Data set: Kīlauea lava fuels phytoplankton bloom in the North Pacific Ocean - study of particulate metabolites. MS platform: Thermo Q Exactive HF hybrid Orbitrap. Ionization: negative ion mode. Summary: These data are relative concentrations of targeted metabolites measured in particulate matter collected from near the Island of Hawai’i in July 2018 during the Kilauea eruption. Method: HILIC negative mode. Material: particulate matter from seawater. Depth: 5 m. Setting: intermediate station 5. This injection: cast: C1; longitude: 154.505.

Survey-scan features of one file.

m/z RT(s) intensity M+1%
114.9352 965 3.8e5 -
107.0352 966 4.7e5 -
106.0399 971 1.0e6 -
134.8937 977 7.0e5 -
60.9818 977 3.8e5 -
60.8694 988 3.6e5 -
116.9275 991 4.5e6 -
60.9829 991 5.5e5 -
166.0536 992 3.6e5 -
60.8695 993 4.0e5 -
117.9276 997 5.9e5 -
255.2332 1001 7.3e5 15
60.9829 1004 4.9e5 -
94.9795 1007 1.8e6 -
132.9833 1007 1.0e6 -
61.1146 1008 3.8e5 -
61.1146 1011 3.9e5 -
106.0400 1013 1.7e6 -
107.0352 1013 7.3e5 -
109.0397 1013 5.4e5 -
83.0239 1013 4.6e5 -
106.0399 1017 7.4e5 -
60.8694 1017 3.6e5 -
135.9441 1019 7.2e5 -
60.9828 1019 6.4e5 -
346.8721 1019 5.1e5 -
132.9833 1020 1.0e6 -
106.0399 1021 9.7e5 -
348.8700 1023 3.6e5 -
114.9352 1030 3.6e5 -
61.1147 1034 4.0e5 -
106.0399 1035 1.2e6 -
107.0352 1035 5.9e5 -
83.0239 1035 4.8e5 -
109.0396 1035 4.6e5 -
60.8694 1036 4.2e5 -
60.8694 1042 3.7e5 -
99.9246 1043 4.5e5 -
98.9547 1043 4.4e5 -
134.8937 1044 6.5e5 -
